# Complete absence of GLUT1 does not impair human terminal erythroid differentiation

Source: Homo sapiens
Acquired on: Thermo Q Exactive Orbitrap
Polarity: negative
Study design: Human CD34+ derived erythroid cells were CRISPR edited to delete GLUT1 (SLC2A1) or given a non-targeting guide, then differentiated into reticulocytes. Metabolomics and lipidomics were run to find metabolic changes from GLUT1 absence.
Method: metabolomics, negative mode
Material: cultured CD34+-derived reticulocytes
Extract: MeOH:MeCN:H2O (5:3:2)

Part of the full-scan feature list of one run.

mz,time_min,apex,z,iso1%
448.9011,0.65,9.8e3,-,-
253.9503,0.65,9.6e3,-,-
382.8483,0.65,8.7e3,-,-
129.0542,0.66,3.3e4,-,-
530.8415,0.66,1.1e4,-,-
464.8509,0.66,1.0e4,-,-
420.9086,0.66,9.2e3,-,-
390.9185,0.67,1.4e4,-,-
352.8823,0.67,1.3e4,-,-
406.8929,0.67,1.2e4,-,-
328.8379,0.67,1.1e4,-,-
584.8754,0.67,9.7e3,-,-
598.8281,0.67,8.6e3,-,-
516.8259,0.67,8.5e3,-,-
518.8229,0.67,7.2e3,-,-
570.8992,0.67,6.9e3,-,-
254.9052,0.67,6.0e4,-,-
336.9085,0.67,5.2e4,-,-
388.9219,0.67,4.1e4,-,-
374.9062,0.67,4.0e4,-,-
390.8802,0.67,3.3e4,-,-
472.8831,0.67,2.8e4,-,-
338.9052,0.67,2.2e4,-,-
456.9095,0.67,2.2e4,-,-
224.9777,0.67,2.1e4,-,-
338.8666,0.67,1.9e4,-,-
540.8706,0.67,1.9e4,-,-
556.8443,0.67,1.8e4,-,-
376.9027,0.67,1.6e4,-,-
474.8413,0.67,1.5e4,-,-
406.8541,0.67,1.4e4,-,-
420.8696,0.67,1.2e4,-,-
510.8807,0.67,1.1e4,-,-
115.9192,0.67,1.1e4,-,-
556.8833,0.67,1.1e4,-,-
650.9057,0.67,8.8e3,-,-
652.8635,0.67,8.4e3,-,-
614.8030,0.67,8.1e3,-,-
472.9212,0.67,7.8e3,-,-
440.9975,0.68,4.7e4,-,-
456.9716,0.68,3.2e4,-,-
455.0132,0.68,2.6e4,-,-
324.8899,0.68,2.3e4,-,-
442.8936,0.68,2.0e4,-,-
292.0106,0.68,1.6e4,-,-
554.9481,0.68,1.2e4,-,-
690.8613,0.68,9.2e3,-,-
605.0038,0.68,9.1e3,-,-
434.8851,0.68,8.8e3,-,-
542.8677,0.68,7.9e3,-,-
688.9648,0.68,7.3e3,-,-
145.0968,0.68,5.8e3,-,-
488.8570,0.69,1.4e4,-,-
390.9425,0.69,1.3e4,-,-
676.8464,0.69,1.1e4,-,-
594.8425,0.69,1.0e4,-,-
570.8599,0.69,1.0e4,-,-
474.8797,0.69,1.0e4,-,-
404.9579,0.69,1.0e4,-,-
490.8539,0.69,6.9e3,-,-
426.9818,0.70,6.1e4,-,-
374.9685,0.70,6.0e4,-,-
452.9224,0.70,4.4e4,-,-
494.9692,0.70,3.8e4,-,-
564.9148,0.70,3.4e4,-,-
524.9587,0.70,3.2e4,-,-
578.9304,0.70,2.7e4,-,-
592.9463,0.70,2.6e4,-,-
580.8887,0.70,2.5e4,-,-
458.8677,0.70,2.3e4,-,-
548.9410,0.70,2.2e4,-,-
538.9745,0.70,2.2e4,-,-
520.9096,0.70,2.1e4,-,-
526.8545,0.70,2.0e4,-,-
523.0004,0.70,1.9e4,-,-
606.9620,0.70,1.7e4,-,-
576.9720,0.70,1.7e4,-,-
604.8711,0.70,1.7e4,-,-
602.9131,0.70,1.6e4,-,-
660.9344,0.70,1.5e4,-,-
552.9899,0.70,1.5e4,-,-
616.9289,0.70,1.5e4,-,-
662.8926,0.70,1.5e4,-,-
608.8581,0.70,1.4e4,-,-
624.8317,0.70,1.3e4,-,-
392.8772,0.70,1.3e4,-,-
674.9495,0.70,1.3e4,-,-
610.8163,0.70,1.2e4,-,-
590.9882,0.70,1.2e4,-,-
640.8053,0.70,1.2e4,-,-
622.9358,0.70,1.1e4,-,-
374.0144,0.70,1.0e4,-,-
636.9512,0.70,9.7e3,-,-
692.8203,0.70,9.3e3,-,-
476.8383,0.70,9.2e3,-,-
308.9395,0.70,8.9e3,-,-
528.8518,0.70,8.5e3,-,-
626.8294,0.70,8.4e3,-,-
592.8841,0.70,7.7e3,-,-
714.9072,0.70,7.4e3,-,-
